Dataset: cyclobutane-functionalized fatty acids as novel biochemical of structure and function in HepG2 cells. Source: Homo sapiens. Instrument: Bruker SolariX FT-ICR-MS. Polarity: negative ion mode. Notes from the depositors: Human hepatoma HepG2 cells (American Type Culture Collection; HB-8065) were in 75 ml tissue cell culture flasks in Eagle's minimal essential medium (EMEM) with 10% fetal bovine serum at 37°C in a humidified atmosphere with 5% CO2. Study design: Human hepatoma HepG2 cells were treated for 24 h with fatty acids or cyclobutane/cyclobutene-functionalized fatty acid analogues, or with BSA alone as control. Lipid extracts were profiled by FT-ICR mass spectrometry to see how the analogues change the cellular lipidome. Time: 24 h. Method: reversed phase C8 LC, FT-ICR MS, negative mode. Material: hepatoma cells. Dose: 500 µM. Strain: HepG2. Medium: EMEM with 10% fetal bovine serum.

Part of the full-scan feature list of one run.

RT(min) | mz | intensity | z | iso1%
36.88 | 844.509 | 1.4e5 | - | -
36.90 | 1068.782 | 1.2e5 | - | -
36.91 | 854.568 | 1.0e5 | - | -
37.11 | 807.575 | 9.8e4 | - | -
37.12 | 844.509 | 1.2e5 | - | -
37.17 | 650.637 | 6.7e4 | - | -
37.18 | 748.551 | 1.5e5 | - | -
37.35 | 981.097 | 9.4e4 | - | -
37.36 | 827.082 | 1.2e5 | - | -
37.44 | 804.545 | 1.2e5 | - | -
37.59 | 981.098 | 7.9e4 | - | -
37.62 | 776.543 | 8.3e4 | - | -
37.66 | 258.858 | 7.2e4 | - | -
37.71 | 804.546 | 1.1e5 | - | -
37.77 | 819.528 | 8.6e4 | - | -
37.80 | 459.196 | 8.8e4 | - | -
37.80 | 830.558 | 7.0e4 | - | -
37.89 | 844.509 | 1.5e5 | - | -
37.95 | 827.082 | 1.3e5 | - | -
37.96 | 819.527 | 1.5e5 | - | -
37.98 | 459.196 | 8.2e4 | - | -
38.04 | 649.709 | 9.6e4 | - | -
38.05 | 1421.875 | 1.1e5 | - | -
38.08 | 870.525 | 8.2e4 | - | -
38.11 | 844.509 | 9.3e4 | - | -
38.17 | 671.067 | 1.6e5 | - | -
38.20 | 1422.887 | 1.1e5 | - | -
38.29 | 854.568 | 1.2e5 | - | -
38.31 | 776.544 | 8.4e4 | - | -
38.32 | 806.570 | 1.0e5 | - | -
38.37 | 819.528 | 1.1e5 | - | -
38.47 | 459.196 | 8.1e4 | - | -
38.55 | 854.567 | 1.1e5 | - | -
38.56 | 1422.881 | 1.1e5 | - | -
38.59 | 793.514 | 1.3e5 | - | -
38.62 | 1421.881 | 1.5e5 | - | -
38.72 | 981.096 | 1.4e5 | - | -
38.75 | 1396.870 | 1.4e5 | - | -
38.86 | 258.858 | 6.2e4 | - | -
38.90 | 870.524 | 8.5e4 | - | -
38.92 | 742.520 | 5.7e4 | - | -
38.96 | 1369.857 | 1.4e5 | - | -
39.02 | 819.529 | 1.0e5 | - | -
39.02 | 258.858 | 7.3e4 | - | -
39.13 | 649.722 | 8.3e4 | - | -
39.17 | 830.558 | 8.2e4 | - | -
39.25 | 1422.883 | 1.2e5 | - | -
39.25 | 870.523 | 9.7e4 | - | -
39.37 | 1421.881 | 9.5e4 | - | -
39.44 | 778.531 | 1.6e5 | - | -
39.53 | 870.524 | 1.2e5 | - | -
39.56 | 749.564 | 8.4e4 | - | -
39.70 | 459.196 | 1.2e5 | - | -
39.71 | 258.858 | 6.3e4 | - | -
39.74 | 845.511 | 6.5e4 | - | -
39.80 | 793.514 | 1.2e5 | - | -
39.82 | 844.509 | 1.5e5 | - | -
39.82 | 1370.861 | 1.2e5 | - | -
39.91 | 806.570 | 1.1e5 | - | -
39.95 | 981.098 | 1.2e5 | - | -
40.15 | 855.571 | 9.6e4 | - | -
40.25 | 806.571 | 1.3e5 | - | -
40.25 | 981.099 | 8.6e4 | - | -
40.30 | 804.545 | 1.2e5 | - | -
40.31 | 258.858 | 6.9e4 | - | -
40.37 | 459.196 | 8.6e4 | - | -
40.49 | 748.551 | 1.0e5 | - | -
40.52 | 806.570 | 1.1e5 | - | -
40.55 | 1398.885 | 9.7e4 | - | -
40.64 | 749.564 | 1.3e5 | - | -
40.67 | 1451.918 | 1.2e5 | - | -
40.72 | 1399.891 | 1.1e5 | - | -
40.88 | 793.513 | 1.1e5 | - | -
40.88 | 806.571 | 1.0e5 | - | -
40.91 | 845.514 | 9.5e4 | - | -
41.00 | 870.523 | 1.2e5 | - | -
41.00 | 748.551 | 1.2e5 | - | -
41.03 | 844.509 | 1.4e5 | - | -
41.04 | 671.067 | 1.3e5 | - | -
41.13 | 806.569 | 9.7e4 | - | -
41.19 | 459.196 | 9.5e4 | - | -
41.22 | 981.098 | 1.1e5 | - | -
41.24 | 793.514 | 1.2e5 | - | -
41.30 | 748.550 | 1.1e5 | - | -
41.39 | 806.570 | 9.8e4 | - | -
41.40 | 778.531 | 1.5e5 | - | -
41.49 | 751.514 | 1.6e5 | - | -
41.49 | 870.523 | 1.1e5 | - | -
41.52 | 459.196 | 8.7e4 | - | -
41.52 | 669.057 | 8.0e4 | - | -
41.57 | 806.571 | 9.8e4 | - | -
41.61 | 804.546 | 1.4e5 | - | -
41.61 | 830.558 | 7.2e4 | - | -
41.75 | 718.522 | 7.0e4 | - | -
41.84 | 804.545 | 1.1e5 | - | -
41.84 | 748.551 | 1.0e5 | - | -
41.87 | 459.196 | 8.5e4 | - | -
41.88 | 749.565 | 7.7e4 | - | -
41.98 | 1449.910 | 1.4e5 | - | -
41.98 | 1024.760 | 1.2e5 | - | -
42.00 | 844.509 | 1.4e5 | - | -
42.10 | 1449.913 | 1.3e5 | - | -
42.12 | 748.551 | 1.1e5 | - | -
42.15 | 459.196 | 1.1e5 | - | -
42.33 | 459.196 | 6.2e4 | - | -
42.36 | 671.067 | 1.2e5 | - | -
42.36 | 669.085 | 6.4e4 | - | -
42.37 | 855.571 | 1.3e5 | - | -
42.39 | 1400.895 | 8.8e4 | - | -
42.40 | 778.531 | 1.4e5 | - | -
42.43 | 749.564 | 1.2e5 | - | -
42.49 | 1449.907 | 1.0e5 | - | -
42.51 | 1425.901 | 1.3e5 | - | -
42.58 | 1024.761 | 1.1e5 | - | -
42.60 | 1373.879 | 1.4e5 | - | -
42.61 | 751.514 | 1.5e5 | - | -
42.64 | 806.570 | 1.1e5 | - | -
42.64 | 748.552 | 8.5e4 | - | -
42.66 | 650.018 | 7.0e4 | - | -
42.79 | 870.522 | 1.4e5 | - | -
42.82 | 827.082 | 1.4e5 | - | -
42.82 | 459.196 | 9.4e4 | - | -
42.84 | 845.543 | 7.7e4 | - | -
42.87 | 845.512 | 8.5e4 | - | -
42.97 | 827.082 | 1.5e5 | - | -
42.97 | 804.545 | 1.3e5 | - | -
43.02 | 1399.892 | 1.1e5 | - | -
43.05 | 830.560 | 8.6e4 | - | -
43.08 | 870.523 | 1.2e5 | - | -
43.09 | 855.570 | 1.0e5 | - | -
43.11 | 1024.759 | 8.7e4 | - | -
43.11 | 258.858 | 7.1e4 | - | -
43.12 | 1424.898 | 1.1e5 | - | -
43.15 | 981.098 | 9.2e4 | - | -
43.15 | 804.546 | 8.7e4 | - | -
43.17 | 1452.928 | 1.2e5 | - | -
43.20 | 778.531 | 1.5e5 | - | -
43.21 | 776.543 | 8.1e4 | - | -
43.23 | 1425.915 | 1.3e5 | - | -
43.23 | 806.570 | 1.1e5 | - | -
43.27 | 1423.894 | 1.1e5 | - | -
43.32 | 459.196 | 1.1e5 | - | -
43.35 | 844.509 | 1.6e5 | - | -
43.35 | 1399.893 | 8.3e4 | - | -
43.38 | 792.520 | 1.0e5 | - | -
43.39 | 1372.874 | 1.3e5 | - | -
43.41 | 793.513 | 8.4e4 | - | -
43.44 | 830.560 | 1.0e5 | - | -
43.44 | 870.521 | 1.0e5 | - | -
43.48 | 819.530 | 1.1e5 | - | -
43.60 | 804.545 | 1.1e5 | - | -
43.60 | 1452.932 | 9.0e4 | - | -
43.63 | 1398.884 | 1.0e5 | - | -
43.63 | 1024.759 | 8.0e4 | - | -
43.65 | 855.571 | 1.1e5 | - | -
43.71 | 748.551 | 9.5e4 | - | -
43.78 | 825.065 | 7.1e4 | - | -
43.90 | 804.546 | 9.5e4 | - | -
43.90 | 459.196 | 5.8e4 | - | -
43.94 | 1398.883 | 1.2e5 | - | -
43.97 | 855.571 | 1.1e5 | - | -
44.02 | 792.520 | 9.1e4 | - | -
44.06 | 778.531 | 1.3e5 | - | -
44.23 | 1453.936 | 1.3e5 | - | -
44.26 | 459.196 | 1.1e5 | - | -
44.39 | 671.067 | 1.5e5 | - | -
44.42 | 806.569 | 1.0e5 | - | -
44.47 | 793.513 | 9.1e4 | - | -
44.50 | 830.559 | 8.9e4 | - | -
44.57 | 981.096 | 1.1e5 | - | -
44.57 | 1025.762 | 9.8e4 | - | -
44.62 | 792.520 | 1.5e5 | - | -
44.72 | 844.508 | 1.5e5 | - | -
44.78 | 804.546 | 1.1e5 | - | -
44.90 | 830.561 | 8.0e4 | - | -
44.96 | 778.531 | 1.2e5 | - | -
44.96 | 855.571 | 1.0e5 | - | -
45.04 | 1025.762 | 1.1e5 | - | -
45.05 | 806.570 | 1.2e5 | - | -
45.13 | 749.563 | 8.1e4 | - | -
45.17 | 870.522 | 8.8e4 | - | -
45.26 | 459.196 | 9.6e4 | - | -
45.29 | 844.509 | 1.5e5 | - | -
45.37 | 1402.909 | 9.7e4 | - | -
45.37 | 749.564 | 8.5e4 | - | -
45.37 | 806.570 | 7.8e4 | - | -
45.46 | 981.097 | 1.5e5 | - | -
45.48 | 1024.759 | 1.6e5 | - | -
45.48 | 778.531 | 1.3e5 | - | -
45.72 | 855.571 | 1.0e5 | - | -
45.72 | 804.545 | 1.0e5 | - | -
45.77 | 751.514 | 1.4e5 | - | -
45.77 | 792.520 | 1.3e5 | - | -
45.77 | 806.571 | 8.5e4 | - | -
45.78 | 1025.763 | 1.1e5 | - | -
45.78 | 793.513 | 6.6e4 | - | -
45.84 | 1024.760 | 1.3e5 | - | -
45.84 | 870.523 | 1.1e5 | - | -
45.87 | 855.570 | 1.3e5 | - | -
45.90 | 830.559 | 9.8e4 | - | -
